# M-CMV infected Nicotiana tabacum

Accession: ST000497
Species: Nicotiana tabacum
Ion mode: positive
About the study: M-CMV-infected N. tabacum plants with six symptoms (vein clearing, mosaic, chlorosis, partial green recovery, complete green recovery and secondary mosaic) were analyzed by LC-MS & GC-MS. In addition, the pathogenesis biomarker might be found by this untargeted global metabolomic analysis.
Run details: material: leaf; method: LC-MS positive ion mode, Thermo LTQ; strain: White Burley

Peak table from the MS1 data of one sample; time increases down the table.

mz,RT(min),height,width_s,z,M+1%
165.0,0.02,7.3e4,2,-,-
281.1,0.02,3.0e4,2,-,-
265.0,0.02,2.0e4,2,-,-
192.0,0.02,1.9e4,3,-,-
418.2,0.52,1.9e4,3,-,-
286.4,0.52,1.7e4,1,-,-
401.8,0.52,3.1e4,5,-,-
588.9,0.52,2.1e4,3,-,-
517.0,0.52,1.9e4,5,-,-
460.5,0.52,1.7e4,4,-,-
350.6,0.52,1.6e4,5,-,-
348.4,0.53,5.0e4,3,-,-
400.7,0.53,4.2e4,6,-,-
286.9,0.53,3.1e4,6,-,-
363.9,0.53,3.1e4,2,-,-
203.1,0.53,2.9e4,6,-,-
516.1,0.53,2.6e4,4,-,-
531.0,0.53,2.5e4,4,1,32
362.4,0.53,2.3e4,3,-,-
206.0,0.53,2.1e4,5,-,-
395.9,0.53,2.1e4,2,-,-
192.1,0.53,2.1e4,4,-,-
615.1,0.53,2.0e4,2,-,-
303.0,0.53,1.9e4,4,-,-
559.8,0.53,1.9e4,5,-,-
288.9,0.53,1.8e4,3,-,-
487.1,0.53,1.8e4,4,-,-
260.0,0.53,1.7e4,5,-,-
750.9,0.53,1.7e4,5,-,-
759.9,0.53,1.6e4,5,-,-
630.4,0.53,1.6e4,2,1,62
686.2,0.53,1.6e4,3,-,-
461.4,0.53,1.6e4,5,-,-
212.9,0.53,1.5e4,3,-,-
257.2,0.53,1.4e4,5,-,-
501.1,0.53,1.4e4,4,-,-
248.1,0.54,6.2e4,4,-,-
250.0,0.54,5.8e4,5,-,-
134.1,0.54,4.9e4,4,-,-
143.0,0.54,4.2e4,5,-,-
513.0,0.54,4.1e4,4,-,-
217.0,0.54,4.1e4,5,-,-
514.1,0.54,3.6e4,4,-,-
194.0,0.54,3.6e4,4,-,-
192.9,0.54,3.5e4,5,-,-
687.2,0.54,3.2e4,2,-,-
731.1,0.54,2.6e4,2,-,-
264.1,0.54,2.6e4,5,-,-
530.0,0.54,2.5e4,5,-,-
503.1,0.54,2.3e4,3,-,-
403.8,0.54,2.3e4,4,-,-
689.4,0.54,2.1e4,4,-,-
305.9,0.54,2.1e4,4,-,-
614.2,0.54,1.9e4,3,-,-
867.0,0.54,1.9e4,5,-,-
704.9,0.54,1.8e4,3,-,-
703.9,0.54,1.8e4,5,-,-
430.1,0.54,1.8e4,3,-,-
555.0,0.54,1.8e4,4,-,-
869.3,0.54,1.7e4,2,-,-
437.7,0.54,1.7e4,4,-,-
345.9,0.54,1.7e4,2,-,-
628.3,0.54,1.7e4,3,-,-
863.9,0.54,1.6e4,2,-,-
728.8,0.54,1.6e4,2,-,-
645.9,0.54,1.6e4,2,-,-
459.0,0.54,1.6e4,4,-,-
288.0,0.54,1.5e4,5,-,-
445.2,0.54,1.4e4,6,-,-
400.0,0.55,3.8e4,2,-,-
260.9,0.55,3.5e4,4,-,-
148.2,0.55,3.2e4,3,-,-
161.0,0.55,3.1e4,5,-,-
573.1,0.55,3.0e4,4,1,52
155.9,0.55,2.7e4,2,-,-
416.8,0.55,2.4e4,4,-,-
176.0,0.55,2.2e4,5,-,-
231.0,0.55,2.0e4,3,-,-
518.2,0.55,2.0e4,2,-,-
255.0,0.55,1.9e4,3,-,-
472.9,0.55,1.6e4,4,-,-
587.8,0.55,1.6e4,2,-,-
816.6,0.55,1.6e4,2,-,-
894.0,0.55,1.5e4,3,-,-
497.1,0.55,1.4e4,4,-,-
256.2,0.55,1.4e4,4,-,-
183.9,0.55,5.7e4,3,-,-
262.9,0.55,5.6e4,5,-,-
416.3,0.55,5.1e4,3,-,-
177.9,0.55,4.9e4,5,-,-
402.7,0.55,4.8e4,4,-,-
160.0,0.55,4.6e4,4,-,-
264.8,0.55,3.5e4,3,-,-
258.8,0.55,2.7e4,5,-,-
347.7,0.55,2.5e4,3,-,-
601.3,0.55,2.3e4,3,-,-
265.8,0.55,2.3e4,2,-,-
673.5,0.55,2.2e4,3,-,-
478.8,0.55,2.2e4,2,1,46
502.1,0.55,2.0e4,5,-,-
274.0,0.55,1.9e4,4,-,-
528.4,0.55,1.9e4,5,-,-
238.1,0.55,1.8e4,2,-,-
444.1,0.55,1.7e4,3,-,-
524.1,0.55,1.6e4,6,-,-
558.0,0.55,1.6e4,3,-,-
438.3,0.55,1.5e4,4,1,45
366.2,0.55,1.5e4,5,-,-
496.3,0.55,1.5e4,5,-,-
644.0,0.55,1.4e4,5,-,-
481.6,0.55,1.4e4,2,-,-
140.8,0.56,3.3e4,5,-,-
346.9,0.56,3.2e4,2,-,-
251.9,0.56,3.0e4,5,-,-
304.9,0.56,2.9e4,6,-,-
557.1,0.56,2.5e4,4,-,-
216.4,0.56,2.0e4,5,-,-
276.8,0.56,1.9e4,4,-,-
670.9,0.56,1.7e4,4,-,-
542.2,0.56,1.5e4,3,1,49
742.9,0.56,1.5e4,4,-,-
986.2,0.56,1.4e4,3,-,-
250.8,0.57,7.5e4,5,-,-
176.9,0.57,5.3e4,5,-,-
223.0,0.57,3.5e4,5,-,-
252.9,0.57,3.3e4,4,-,-
306.7,0.57,2.9e4,5,-,-
444.7,0.57,2.7e4,2,-,-
730.0,0.57,2.3e4,4,1,33
803.0,0.57,2.1e4,2,1,45
349.4,0.57,2.1e4,2,-,-
696.0,0.57,2.0e4,4,-,-
536.0,0.57,2.0e4,5,-,-
651.0,0.57,2.0e4,5,-,-
558.9,0.57,2.0e4,3,-,-
812.1,0.57,1.9e4,3,-,-
515.8,0.57,1.9e4,3,-,-
190.0,0.57,1.8e4,5,-,-
694.5,0.57,1.7e4,3,-,-
544.2,0.57,1.7e4,2,-,-
645.0,0.57,1.7e4,4,-,-
678.8,0.57,1.6e4,2,-,-
230.8,0.57,1.6e4,2,-,-
852.9,0.57,1.6e4,2,-,-
393.0,0.57,1.5e4,2,-,-
683.7,0.57,1.4e4,4,-,-
416.0,0.57,4.0e4,2,-,-
515.0,0.57,3.3e4,5,-,-
489.6,0.57,2.2e4,2,-,-
600.2,0.57,2.2e4,2,-,-
418.7,0.57,2.2e4,5,-,-
188.0,0.57,2.1e4,5,-,-
688.0,0.57,1.9e4,3,-,-
717.9,0.57,1.7e4,3,-,-
858.7,0.57,1.7e4,1,-,-
728.2,0.57,1.7e4,1,-,-
474.2,0.57,1.6e4,5,-,-
414.4,0.57,1.6e4,2,-,-
731.9,0.57,1.5e4,5,-,-
570.9,0.57,1.5e4,4,-,-
599.0,0.57,1.5e4,5,-,-
431.0,0.57,1.5e4,4,-,-
736.3,0.57,1.4e4,3,-,-
318.4,0.57,1.4e4,4,-,-
179.9,0.58,3.5e4,1,-,-
788.4,0.58,1.8e4,9,1,78
917.8,0.58,1.5e4,1,-,-
236.8,0.59,7.0e4,5,1,16
351.0,0.59,3.1e4,2,-,-
451.0,0.59,2.4e4,2,1,44
300.9,0.59,2.2e4,2,-,-
173.0,0.59,2.1e4,3,-,-
520.8,0.59,2.1e4,4,1,50
604.8,0.59,2.0e4,2,-,-
367.0,0.59,1.9e4,4,-,-
437.0,0.59,1.7e4,1,-,-
819.0,0.59,1.5e4,3,-,-
323.0,0.59,5.0e4,2,1,28
317.2,0.59,4.8e4,4,-,-
518.9,0.59,3.6e4,2,-,-
337.1,0.59,3.4e4,2,-,-
284.8,0.59,3.2e4,2,-,-
534.9,0.59,3.0e4,1,-,-
602.7,0.59,2.8e4,4,-,-
420.9,0.59,2.6e4,3,-,-
688.8,0.59,1.7e4,5,-,-
618.6,0.59,1.6e4,2,-,-
404.8,0.60,7.7e4,2,1,23
488.8,0.60,6.8e4,2,-,-
572.8,0.60,5.5e4,2,-,-
656.6,0.60,4.3e4,2,-,-
490.9,0.60,4.2e4,2,-,-
406.9,0.60,3.9e4,1,-,-
574.8,0.60,3.9e4,2,-,-
658.7,0.60,3.3e4,2,-,-
740.6,0.60,2.5e4,2,1,61
504.9,0.60,2.0e4,3,-,-
824.5,0.60,2.0e4,3,-,-
826.0,0.60,1.7e4,3,-,-
694.2,0.60,1.4e4,5,-,-
112.0,0.61,8.0e4,4,-,-
830.7,0.61,1.8e4,5,-,-
84.9,0.61,6.9e4,4,-,-
795.8,0.61,3.1e4,2,-,-
753.6,0.61,2.4e4,3,-,-
201.2,0.61,2.0e4,4,-,-
360.9,0.61,1.8e4,3,-,-
678.7,0.61,1.7e4,2,-,-
829.7,0.61,1.6e4,2,-,-
202.1,0.62,6.5e4,2,-,-
164.2,0.62,6.3e4,2,-,-
880.5,0.62,5.7e4,3,1,45
358.9,0.62,5.6e4,2,-,-
275.0,0.62,5.5e4,2,-,-
460.1,0.62,5.4e4,2,-,-
878.5,0.62,4.8e4,3,1,86
964.5,0.62,4.1e4,2,1,46
710.2,0.62,3.5e4,2,-,-
962.4,0.62,3.3e4,2,1,96
778.6,0.62,3.0e4,3,1,54
838.6,0.62,2.3e4,2,1,62
696.6,0.62,2.2e4,2,-,-
862.4,0.62,1.8e4,2,-,-
998.6,0.62,1.7e4,3,-,-
947.8,0.62,1.5e4,4,1,91
997.7,0.62,1.5e4,2,-,-
668.4,0.62,1.5e4,2,-,-
913.5,0.62,1.4e4,2,1,82
190.9,0.63,5.9e4,3,-,-
630.7,0.63,5.9e4,3,-,-
442.8,0.63,5.6e4,2,-,-
610.7,0.63,4.0e4,2,-,-
798.6,0.63,3.9e4,2,-,-
528.8,0.63,3.3e4,4,-,-
170.2,0.63,3.1e4,6,-,-
612.8,0.63,2.9e4,2,1,18
510.8,0.63,2.6e4,2,-,-
966.4,0.63,2.3e4,2,-,-
955.5,0.63,2.2e4,2,1,86
752.7,0.63,2.0e4,3,-,-
921.7,0.63,2.0e4,4,-,-
670.5,0.63,1.9e4,2,-,-
277.1,0.63,1.8e4,2,-,-
756.6,0.63,1.7e4,4,-,-
661.8,0.63,1.7e4,2,1,59
594.8,0.63,1.7e4,3,-,-
871.5,0.63,1.5e4,2,-,-
632.7,0.63,5.3e4,2,-,-
464.9,0.63,3.9e4,1,-,-
718.6,0.63,2.5e4,3,-,-
924.5,0.63,1.8e4,3,-,-
757.0,0.63,1.7e4,3,-,-
672.6,0.63,1.7e4,2,-,-
737.9,0.63,1.5e4,2,1,41
720.6,0.63,1.5e4,2,-,-
381.0,0.64,8.0e4,1,-,-
462.9,0.64,7.5e4,2,-,-
188.2,0.64,5.7e4,2,-,-
182.0,0.64,4.6e4,2,-,-
635.0,0.64,3.7e4,1,-,-
144.0,0.64,3.7e4,2,-,-
325.3,0.64,2.9e4,2,-,-
588.0,0.64,2.7e4,2,-,-
853.3,0.64,2.6e4,2,-,-
721.9,0.64,2.1e4,3,-,-
723.0,0.64,2.1e4,1,-,-
342.2,0.64,2.0e4,2,-,-
447.0,0.64,1.9e4,1,-,-
437.0,0.64,1.9e4,1,-,-
950.6,0.64,1.9e4,2,-,-
834.9,0.64,1.7e4,2,-,-
984.6,0.64,1.7e4,2,-,-
561.0,0.64,1.6e4,3,-,-
996.5,0.64,1.6e4,3,-,-
659.8,0.64,1.6e4,2,-,-
902.9,0.64,1.6e4,3,-,-
945.7,0.64,1.5e4,3,-,-
725.1,0.64,1.4e4,1,-,-
861.8,0.64,1.4e4,3,-,-
118.1,0.65,7.1e4,1,-,-
194.0,0.65,6.9e4,2,-,-
263.3,0.65,4.5e4,2,-,-
108.0,0.65,1.9e4,2,-,-
316.3,0.65,1.6e4,2,-,-
916.2,0.65,1.6e4,2,1,60
222.2,0.65,1.5e4,2,-,-
237.3,0.65,1.4e4,2,-,-
189.2,0.65,5.2e4,5,-,-
411.3,0.65,1.9e4,3,-,-
975.2,0.65,1.7e4,2,-,-
868.0,0.65,1.4e4,2,-,-
390.8,0.66,4.5e4,2,-,-
236.1,0.66,4.2e4,2,-,-
86.0,0.66,3.0e4,2,-,-
589.8,0.66,2.9e4,2,-,-
87.0,0.66,2.6e4,2,-,-
992.9,0.66,1.8e4,4,-,-
290.9,0.67,5.2e4,1,-,-
307.0,0.68,8.2e4,2,-,-
490.1,0.68,5.4e4,2,-,-
321.0,0.68,4.5e4,2,1,34
408.1,0.68,3.6e4,2,-,-
333.4,0.68,3.0e4,3,-,-
277.2,0.68,2.7e4,2,-,-
476.2,0.68,1.5e4,2,-,-
89.0,0.68,5.3e4,33,-,-
335.1,0.68,4.1e4,2,1,20
152.1,0.68,3.8e4,4,-,-
201.2,0.68,3.0e4,3,-,-
248.1,0.68,1.9e4,3,-,-
332.1,0.69,7.4e4,2,-,-
356.3,0.69,5.5e4,2,-,-
114.1,0.69,2.8e4,2,-,-
349.2,0.69,2.7e4,2,-,-
221.2,0.69,2.5e4,4,-,-
268.1,0.69,2.2e4,3,-,-
300.2,0.69,2.2e4,2,-,-
328.1,0.69,1.6e4,3,-,-
181.0,0.70,8.2e4,5,-,-
188.0,0.70,7.0e4,2,-,-
127.1,0.70,6.0e4,3,-,-
350.1,0.70,5.9e4,3,1,21
187.1,0.70,5.7e4,4,-,-
367.2,0.70,5.2e4,2,1,28
338.2,0.70,3.1e4,2,-,-
331.2,0.70,2.3e4,2,-,-
343.2,0.70,2.3e4,2,1,27
183.1,0.70,1.7e4,6,-,-
296.1,0.70,1.6e4,3,-,-
262.2,0.70,1.6e4,3,-,-
195.0,0.70,6.8e4,2,-,-
85.0,0.70,5.7e4,3,-,-
261.1,0.70,5.0e4,3,-,-
97.0,0.70,3.1e4,2,-,-
249.2,0.70,2.6e4,5,-,-
342.2,0.70,2.5e4,2,-,-
220.1,0.70,2.3e4,3,-,-
214.1,0.70,1.6e4,3,-,-
100.0,0.71,4.2e4,2,-,-
159.2,0.71,3.3e4,3,-,-
228.1,0.71,3.0e4,4,-,-
269.2,0.71,2.8e4,2,-,-
256.2,0.71,2.2e4,4,-,-
219.1,0.71,2.2e4,3,-,-
260.5,0.71,1.7e4,3,-,-
223.1,0.71,1.6e4,4,-,-
179.2,0.72,7.8e4,2,-,-
129.1,0.72,5.2e4,2,-,-
222.1,0.72,3.9e4,2,-,-
99.0,0.72,3.4e4,9,-,-
143.1,0.72,2.3e4,26,-,-
203.1,0.72,7.6e4,3,-,-
284.0,0.72,2.1e4,2,-,-
236.2,0.73,1.8e4,2,-,-
125.0,0.73,1.6e4,6,-,-
373.4,0.74,5.9e4,3,-,-
150.1,0.74,5.5e4,2,-,-
101.0,0.74,4.2e4,37,-,-
110.1,0.74,1.7e4,3,-,-
115.1,0.74,3.1e4,8,-,-
230.4,0.74,2.6e4,3,-,-
111.0,0.74,2.4e4,5,-,-
113.1,0.74,2.3e4,29,-,-
337.2,0.74,1.7e4,2,-,-
394.1,0.74,1.7e4,3,-,-
234.1,0.74,1.6e4,2,-,-
372.3,0.74,1.6e4,4,-,-
532.3,0.75,2.5e4,2,1,26
417.0,0.76,7.5e4,2,1,16
307.9,0.76,4.2e4,2,-,-
276.2,0.76,2.7e4,3,-,-
255.1,0.76,2.5e4,3,-,-
291.1,0.76,2.3e4,2,-,-
251.2,0.76,2.2e4,4,-,-
385.0,0.76,1.9e4,4,-,-
850.0,0.76,1.7e4,2,1,35
515.0,0.76,1.6e4,2,1,17
370.3,0.76,5.4e4,2,1,23
161.1,0.76,4.1e4,5,-,-
492.3,0.76,1.5e4,3,-,-
340.1,0.77,2.5e4,3,-,-
369.5,0.77,1.7e4,2,-,-
225.0,0.79,4.0e4,4,-,-
224.2,0.79,2.8e4,12,-,-
271.5,0.80,1.6e4,6,-,-
247.9,0.81,7.7e4,2,-,-
240.1,0.81,2.1e4,2,-,-
589.9,0.81,1.8e4,2,-,-
401.8,0.81,1.6e4,3,-,-
346.1,0.81,2.6e4,4,1,28
325.1,0.82,3.9e4,2,-,-
783.1,0.82,2.0e4,2,1,17
516.9,0.82,1.7e4,2,-,-
688.1,0.83,4.3e4,2,1,33
522.2,0.83,2.7e4,2,1,37
701.0,0.83,2.7e4,3,-,-
738.0,0.83,2.4e4,2,1,31
677.0,0.83,2.3e4,2,1,15
343.1,0.83,2.1e4,2,-,-
365.3,0.83,1.4e4,3,1,24
